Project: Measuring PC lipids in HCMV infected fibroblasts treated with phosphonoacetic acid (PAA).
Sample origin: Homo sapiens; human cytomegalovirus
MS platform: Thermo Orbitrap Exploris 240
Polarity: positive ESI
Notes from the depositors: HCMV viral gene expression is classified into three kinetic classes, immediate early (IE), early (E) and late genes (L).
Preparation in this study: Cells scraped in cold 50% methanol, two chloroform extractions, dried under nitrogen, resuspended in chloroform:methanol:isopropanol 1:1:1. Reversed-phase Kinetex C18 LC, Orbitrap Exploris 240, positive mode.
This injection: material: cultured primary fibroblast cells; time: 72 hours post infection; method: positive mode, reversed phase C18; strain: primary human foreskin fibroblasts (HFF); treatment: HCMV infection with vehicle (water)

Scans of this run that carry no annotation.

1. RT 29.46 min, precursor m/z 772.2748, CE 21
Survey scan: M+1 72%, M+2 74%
96.8854,1819
128.8243,2108
203.0852,9999
252.8975,2060
269.1076,1921
279.0786,1791
332.2538,1902
384.8770,2236
406.1798,2232
422.1706,1876
470.8062,2175
768.8785,1893
772.2712,5014

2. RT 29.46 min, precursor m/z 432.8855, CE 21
61.0417,1570
74.0841,1802
98.9841,1622
105.9835,1739
113.9687,1456
148.8749,1911
203.0857,9999
224.2669,1411
227.9173,1930
261.1940,1448
432.8825,3039

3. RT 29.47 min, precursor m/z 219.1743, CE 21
50.9591,567
180.0941,543
201.1944,559
212.1013,639
219.1741,9999

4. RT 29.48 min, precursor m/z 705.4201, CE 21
81.0487,1828
188.8475,1795
203.0849,9999
219.1758,1578
323.3355,1739
335.8084,1665
545.8139,1636

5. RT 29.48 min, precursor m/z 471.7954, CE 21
62.0884,6777
64.0775,6108
202.0897,9999
204.9740,6464
206.1800,6386
377.3553,7353

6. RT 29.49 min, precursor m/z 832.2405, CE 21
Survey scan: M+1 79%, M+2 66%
124.9478,507
195.9641,465
203.0854,4431
221.0850,1337
265.2194,622
267.9062,515
281.0503,770
299.0619,1584
341.0195,519
355.0701,5961
415.0360,1032
429.0867,590
569.3256,603
832.2399,9999

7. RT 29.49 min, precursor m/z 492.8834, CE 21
73.9144,700
90.9768,749
102.1277,9999
158.9638,1741
189.7722,622
338.3010,686
370.3065,702
413.9238,597
458.1069,632
492.8848,1461

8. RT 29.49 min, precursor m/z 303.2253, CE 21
102.1277,9999
139.0020,3332
162.0047,4282
282.7894,3786

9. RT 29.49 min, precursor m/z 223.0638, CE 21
86.0290,1422
88.9203,1741
89.0746,2031
149.0235,2986
210.8065,1747
223.0637,9999

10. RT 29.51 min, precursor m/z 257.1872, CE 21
185.8246,909
195.0129,1194
203.0853,6668
257.1880,9999

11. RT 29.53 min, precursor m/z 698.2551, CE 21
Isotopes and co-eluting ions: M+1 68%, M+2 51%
115.9343,1335
185.7854,1545
203.0853,8129
208.8848,1450
208.8978,1315
221.0849,2080
225.0437,2228
239.0947,2568
253.8122,1468
281.0513,1528
295.1028,4270
369.1199,2522
435.1745,1402
698.2532,9999

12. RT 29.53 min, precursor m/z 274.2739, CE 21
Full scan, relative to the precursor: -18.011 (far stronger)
55.8799,1225
57.7084,1299
58.4044,1256
85.1836,1135
120.4567,1395
178.3633,1384
203.0852,9535
227.4004,1158
260.1706,1605
274.2743,9999

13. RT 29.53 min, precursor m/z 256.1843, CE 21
119.9316,168
124.1259,150
125.0393,154
194.0094,1445
203.0855,907
234.1883,179
256.1843,9999

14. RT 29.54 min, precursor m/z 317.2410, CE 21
64.9228,1312
72.0013,1340
76.9613,1178
97.9265,1500
102.1277,4704
203.0852,9999

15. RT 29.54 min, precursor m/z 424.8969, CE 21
118.1613,1961
151.1157,1955
158.9640,9999
242.1734,1651
424.8979,4577

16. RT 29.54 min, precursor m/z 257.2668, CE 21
157.8446,628
203.0857,4336
213.7617,679
221.1049,620
257.2669,9999

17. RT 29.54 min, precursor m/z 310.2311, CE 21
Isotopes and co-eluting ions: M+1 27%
67.8937,1242
125.1078,1123
150.0963,1140
203.0859,9999
207.1856,2499
306.7286,1494
310.2318,6991

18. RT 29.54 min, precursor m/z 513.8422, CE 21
75.0753,8617
99.9729,8276
156.9978,9999
177.8682,8676
192.1807,8749
351.1768,8988
488.3958,8598

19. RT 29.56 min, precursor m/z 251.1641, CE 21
251.0471,4716
251.0703,4111
251.1645,9999
251.2000,3593

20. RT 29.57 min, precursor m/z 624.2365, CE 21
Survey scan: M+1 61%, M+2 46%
89.0944,2068
221.0845,4560
282.1282,2225
295.1031,4004
328.6700,2198
360.3513,2275
431.9680,2131
567.3366,2102
624.2333,9999

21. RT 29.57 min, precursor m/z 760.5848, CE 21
149.0448,3482
184.0737,4920
202.0774,9999
221.0852,4431
281.0514,4399
299.0624,6618
300.0625,2507
301.0591,2998
355.0697,2949
417.0336,4127
431.0871,2605
504.1060,2633
505.1066,2474
760.5819,4120

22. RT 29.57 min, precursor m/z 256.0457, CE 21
74.9692,816
83.0856,1020
194.0093,6370
202.0778,4462
256.0462,9999

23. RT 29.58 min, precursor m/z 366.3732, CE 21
73.9218,1610
107.0907,1307
111.0896,1240
202.0780,9999
366.3731,7782

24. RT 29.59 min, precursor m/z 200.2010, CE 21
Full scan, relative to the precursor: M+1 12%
140.1433,2658
200.2009,9999

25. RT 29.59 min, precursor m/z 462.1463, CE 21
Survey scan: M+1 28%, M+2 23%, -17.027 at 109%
71.0772,2118
73.9121,1965
87.9891,2263
157.9138,1874
202.0779,9999
203.0850,2895
225.0007,2152
237.7613,1940
261.7173,2031

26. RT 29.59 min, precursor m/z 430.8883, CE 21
55.0670,1539
64.9315,1406
98.9840,4016
158.9642,4746
164.8095,1811
202.0776,9999
208.9534,2561
210.9500,1603
215.9695,1506
216.8034,1653

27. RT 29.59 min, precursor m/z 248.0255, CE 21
161.8936,1254
174.9732,1501
176.0256,1168
196.8880,1283
196.9752,1345
202.0775,8998
212.8244,1474
227.0517,1224
248.0255,9999

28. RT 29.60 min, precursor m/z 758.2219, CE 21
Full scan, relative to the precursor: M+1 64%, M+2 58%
149.0451,609
202.0772,1207
221.0847,707
225.0429,556
239.0945,533
281.0511,878
299.0616,2761
341.0175,522
355.0699,1116
359.0286,1377
415.0364,1151
429.0877,846
503.1080,933
758.2216,9999

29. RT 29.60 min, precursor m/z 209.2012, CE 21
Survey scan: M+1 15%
55.0847,201
149.0232,276
184.1367,229
202.0771,1175
209.2012,9999

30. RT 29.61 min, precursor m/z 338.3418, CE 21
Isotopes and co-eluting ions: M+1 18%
50.0337,954
197.0769,904
202.0777,4035
256.2636,1102
281.7650,817
338.3420,9999

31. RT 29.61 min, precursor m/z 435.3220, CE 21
57.0653,1490
143.9986,1802
151.9668,1637
202.0774,9999
203.0827,1835
212.9457,1767
294.8172,1673

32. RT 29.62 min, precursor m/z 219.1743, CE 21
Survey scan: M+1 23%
74.1061,660
219.1743,9999

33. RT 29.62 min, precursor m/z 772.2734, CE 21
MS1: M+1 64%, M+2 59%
155.0443,1231
203.0855,9999
212.0779,1339
221.0846,1321
395.1677,1241
541.0378,1593
642.9583,1257
772.2728,1938

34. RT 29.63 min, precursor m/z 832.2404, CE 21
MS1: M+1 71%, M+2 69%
109.9928,503
193.1902,580
221.0845,1350
225.0431,733
239.0954,1042
243.0079,557
281.0511,677
299.0616,1529
355.0697,5214
359.0295,926
415.0362,801
429.0871,715
669.1824,468
832.2397,9999

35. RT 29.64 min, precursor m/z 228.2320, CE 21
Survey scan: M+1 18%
50.0082,570
56.0123,598
73.9794,605
84.9147,547
122.0185,541
228.2317,9999

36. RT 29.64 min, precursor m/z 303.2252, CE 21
66.0671,4514
85.1136,4448
102.1278,9999
136.1779,3798
296.8340,3828

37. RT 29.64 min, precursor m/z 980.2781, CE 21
134.1576,3938
135.1704,3960
163.8998,4047
210.0027,3698
506.8725,3698
980.2797,9999

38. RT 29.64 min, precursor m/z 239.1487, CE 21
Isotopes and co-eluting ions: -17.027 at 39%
61.9129,3498
89.0598,3906
102.1277,9735
148.9330,3366
239.1462,9999

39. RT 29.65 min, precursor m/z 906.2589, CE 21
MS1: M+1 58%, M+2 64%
108.1377,908
355.0691,1033
355.6559,1130
381.8425,1010
429.0885,1507
486.4130,881
568.7855,954
906.2596,9999

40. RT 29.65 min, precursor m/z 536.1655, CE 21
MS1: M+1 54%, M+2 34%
137.9964,3320
299.0613,6913
523.4729,3239
536.1649,9999

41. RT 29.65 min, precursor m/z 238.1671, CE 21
66.8959,580
88.1104,703
106.8658,632
108.0937,699
131.0855,2162
132.0890,2369
182.0812,868
225.9793,702
238.1671,9999

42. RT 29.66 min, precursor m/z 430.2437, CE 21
70.0032,3488
98.9842,6288
105.8594,3239
144.9154,3454
158.9642,9999
247.0077,4179
265.7778,3408
286.1162,3225
303.8610,3276
360.0277,4294
430.2431,6435

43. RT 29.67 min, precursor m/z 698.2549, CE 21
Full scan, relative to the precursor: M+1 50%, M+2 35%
221.0842,5439
225.0429,2273
239.0946,4450
255.7455,1694
295.1031,3215
369.1217,2462
547.9496,1839
658.3262,1852
698.2547,9999

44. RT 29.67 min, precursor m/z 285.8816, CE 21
59.9400,1713
61.0121,2165
203.0854,9999

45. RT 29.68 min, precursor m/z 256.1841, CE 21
86.8637,156
103.0611,154
103.8490,141
175.0817,185
192.8427,167
194.0091,1408
197.9280,170
202.0665,302
203.0854,1111
209.8596,156
223.9430,159
256.1840,9999

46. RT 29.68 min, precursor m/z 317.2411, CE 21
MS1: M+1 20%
55.9543,3540
102.1277,9999
103.0316,3200
130.0439,3061
130.9504,2995

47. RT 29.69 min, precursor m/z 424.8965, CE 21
56.0264,2169
103.1084,2392
124.9469,2169
158.9643,9999
288.9214,4318
361.3081,2490
424.8958,6376

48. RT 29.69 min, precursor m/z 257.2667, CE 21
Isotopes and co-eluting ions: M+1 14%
52.9362,691
56.0800,660
79.9254,668
141.0129,706
168.1450,676
172.9788,669
196.0045,881
203.0853,3647
257.2668,9999

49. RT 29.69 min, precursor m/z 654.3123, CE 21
111.9542,1439
123.8514,1466
203.0861,9999
240.9386,1383
240.9558,1434
257.1372,1554
267.9651,1461
395.6866,1565

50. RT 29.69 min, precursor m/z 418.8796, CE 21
149.0235,8490
154.8343,8769
218.1365,9999
365.9473,8920

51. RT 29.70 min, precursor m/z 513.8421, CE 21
59.0469,9306
126.1225,9384
394.1696,9994
440.9096,9999

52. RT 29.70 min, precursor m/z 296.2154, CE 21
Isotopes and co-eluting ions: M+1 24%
90.9767,1772
117.1231,554
117.8975,697
125.1074,2448
194.9793,547
207.1854,3886
218.0418,616
268.2235,605
296.2154,9999

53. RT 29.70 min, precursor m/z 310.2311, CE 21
53.9132,1493
97.1097,1361
125.1077,2824
160.0450,1348
207.1852,4289
224.0055,1515
301.0958,1632
310.2316,9999

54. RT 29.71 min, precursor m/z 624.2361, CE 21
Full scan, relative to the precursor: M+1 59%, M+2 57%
221.0843,6786
225.0428,5248
239.0949,7768
292.2894,3916
295.1037,5751
536.7427,3850
624.2367,9999

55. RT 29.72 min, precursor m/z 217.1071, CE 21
52.0706,550
155.0703,1819
173.0812,1828
217.1063,9999

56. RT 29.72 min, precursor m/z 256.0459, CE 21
62.9273,703
194.0095,5113
224.9015,631
256.0458,9999

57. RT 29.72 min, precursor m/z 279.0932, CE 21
57.0700,1783
58.9308,851
69.8829,829
123.0768,944
149.0233,9999
167.0343,1114
225.8490,939
251.0697,1097
272.3414,893
279.0930,7367

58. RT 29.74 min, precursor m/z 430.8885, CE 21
82.8826,1545
94.9807,1361
98.9842,2319
158.9638,4345
203.0857,9999
296.7452,1487
430.8864,2369

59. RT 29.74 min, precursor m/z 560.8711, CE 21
68.9380,5517
158.9639,9999
198.0675,5331
210.2166,4731
285.2702,5102
307.6807,4938
477.8592,4875

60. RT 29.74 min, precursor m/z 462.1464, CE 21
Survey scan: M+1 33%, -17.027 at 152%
53.9345,6337
65.0823,6401
180.9295,7045
196.8401,7055
202.0651,9999
209.7949,7338
230.0834,8734
256.7121,7616

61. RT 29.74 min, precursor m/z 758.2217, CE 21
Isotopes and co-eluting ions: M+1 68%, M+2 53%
149.0444,493
167.0556,707
203.0855,1171
221.0848,821
239.0950,916
281.0516,1202
299.0613,3696
341.0155,547
355.0710,1159
359.0286,2018
415.0370,1555
429.0885,1643
503.1071,1039
758.2217,9999

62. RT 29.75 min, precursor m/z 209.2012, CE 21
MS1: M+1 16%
46.9700,229
66.0380,188
76.0988,173
149.0235,290
168.1384,217
170.8998,196
209.2012,9999

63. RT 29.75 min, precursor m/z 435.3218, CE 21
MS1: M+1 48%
88.0921,7655
141.9658,7157
166.1110,6489
202.0896,9999
321.7365,7778
358.7007,8813
409.9212,9379

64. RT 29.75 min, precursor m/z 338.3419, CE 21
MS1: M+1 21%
51.0772,834
55.0298,889
203.0853,6020
317.9278,998
338.3410,9999

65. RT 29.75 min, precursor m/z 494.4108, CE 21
107.0360,9394
141.0866,8583
177.0987,9999
201.0698,8144
477.7467,9149

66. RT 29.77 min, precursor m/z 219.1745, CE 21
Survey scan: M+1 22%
68.8977,688
219.1744,9999

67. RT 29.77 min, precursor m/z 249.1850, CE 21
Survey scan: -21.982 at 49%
58.9688,1832
58.9707,1748
89.9965,2088
109.9421,1944
164.8367,1789
249.1846,9999

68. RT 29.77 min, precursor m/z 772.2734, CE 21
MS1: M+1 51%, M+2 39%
90.9474,1686
103.9570,1400
108.0891,1361
203.0858,9999
513.8151,1487

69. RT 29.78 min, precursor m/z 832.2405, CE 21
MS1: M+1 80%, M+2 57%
149.0450,649
151.9004,547
203.0850,2416
221.0844,1081
234.0616,508
239.0948,965
281.0509,793
299.0617,1800
341.0190,599
355.0697,5410
359.0293,498
415.0324,757
520.0501,523
832.2395,9999

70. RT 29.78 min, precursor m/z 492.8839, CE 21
72.9731,870
102.1277,9999
103.1310,752
158.9642,2329
203.0853,5068
405.8596,810
412.2957,798
492.8835,1192

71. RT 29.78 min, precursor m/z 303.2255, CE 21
54.7553,1573
61.7443,1678
68.6198,1610
102.1280,2293
102.6571,1578
107.4054,1535
111.2371,1756
119.6255,1680
160.5556,1677
202.0774,9999

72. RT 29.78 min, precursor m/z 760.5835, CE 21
149.0449,3364
184.0728,3029
202.0775,9999
221.0840,3185
239.0947,2582
281.0514,4120
299.0616,7857
300.0623,5221
301.0598,5491
355.0713,2742
359.0282,3986
361.0258,2818
415.0369,2670
417.0349,3674

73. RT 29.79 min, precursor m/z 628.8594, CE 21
71.9133,2593
74.9349,2522
79.9075,2697
81.1003,2563
102.0346,2651
107.9205,2448
172.8192,3161
202.0777,9999
203.0846,2724
356.9087,2893

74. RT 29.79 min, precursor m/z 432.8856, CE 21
50.9348,1972
53.0651,1764
64.9909,1720
95.9148,1791
98.9843,3186
168.0758,1908
202.0778,9999
406.0220,1842
432.8837,4072

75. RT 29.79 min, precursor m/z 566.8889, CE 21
126.9230,2126
148.8410,2253
202.0776,9999
246.2260,2181
483.1583,2167

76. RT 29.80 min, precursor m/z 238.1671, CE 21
56.9815,572
63.0886,526
102.0839,584
131.0854,1957
132.0889,2632
136.8706,683
202.0784,3274
202.0884,640
203.0844,677
238.1672,9999

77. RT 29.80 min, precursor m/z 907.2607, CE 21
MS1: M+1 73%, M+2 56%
170.0167,1544
202.0777,9999
203.0857,1590
223.0794,1682
301.1075,1755
370.2819,1885
591.6274,2038
618.9780,1716
773.3325,1938

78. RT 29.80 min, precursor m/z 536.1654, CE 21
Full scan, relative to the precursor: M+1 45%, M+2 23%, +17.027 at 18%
82.9647,2060
91.0706,2213
110.9575,1986
152.9388,2212
161.1115,2092
161.8073,1998
202.0774,9999
281.0506,3623
299.0622,7299
439.1865,2759
536.1660,6987

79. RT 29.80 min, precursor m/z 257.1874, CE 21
57.0322,1231
82.0485,1281
87.0676,1628
93.8992,1167
202.0778,8268
203.0839,1374
219.0097,1273
227.8390,1370
257.1877,9999

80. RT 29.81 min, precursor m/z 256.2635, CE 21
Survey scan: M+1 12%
59.0745,130
92.9165,127
107.8943,120
134.1755,123
145.8733,118
194.0090,701
202.0779,770
203.0846,166
237.8492,137
256.2635,9999

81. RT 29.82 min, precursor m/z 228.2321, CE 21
97.9678,560
202.0783,2761
203.0822,615
203.1293,565
206.0878,542
228.2321,9999

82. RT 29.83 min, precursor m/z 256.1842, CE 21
57.0109,184
162.8716,164
194.0095,1517
218.0812,159
256.1842,9999

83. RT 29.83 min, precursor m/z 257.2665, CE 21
79.0397,713
93.0873,897
130.9814,803
195.0122,1395
243.9133,851
257.2667,9999

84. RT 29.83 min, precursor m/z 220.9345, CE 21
53.0268,2887
58.0288,2928
90.9768,9999
100.9770,2925
165.0546,3342

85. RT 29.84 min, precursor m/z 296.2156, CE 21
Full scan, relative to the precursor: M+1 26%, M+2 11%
50.0535,578
56.9469,580
62.9597,612
88.9816,579
90.9768,1332
125.1076,1741
137.8549,635
156.8788,561
207.1852,4318
296.2158,9999

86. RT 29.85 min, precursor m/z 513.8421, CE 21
56.2331,7294
71.7609,8149
90.5220,7558
95.3734,9169
125.2021,8974
152.0097,7870
175.6464,7934
261.5811,8544
306.1714,8925
307.6861,9999
313.4672,7577
444.6346,8691

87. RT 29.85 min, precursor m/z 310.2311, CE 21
50.9740,1629
103.0689,1704
111.1254,1733
125.1071,1753
184.8996,1791
190.8567,2003
207.1857,4985
221.7752,1932
310.2316,9999

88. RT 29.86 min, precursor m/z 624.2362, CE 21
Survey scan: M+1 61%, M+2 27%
65.8964,1075
107.0208,1175
173.1812,1036
203.0855,9999
221.0850,2023
248.0196,1012
295.1040,1970
624.2371,3239

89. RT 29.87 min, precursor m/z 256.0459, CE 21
151.9217,790
194.0094,5533
208.9321,792
256.0462,9999

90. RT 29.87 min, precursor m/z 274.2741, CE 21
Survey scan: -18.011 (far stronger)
65.5848,1377
68.0697,1350
78.7070,1297
82.6334,1411
152.8563,1288
153.6056,1182
158.6407,1207
166.5084,1561
205.7017,1335
239.4260,1302
268.5332,1240
274.2744,9999

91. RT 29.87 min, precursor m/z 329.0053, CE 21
75.9244,1610
88.0685,1692
110.0873,2173
203.0854,9999
211.9990,1605
234.1046,1688
317.8569,1701
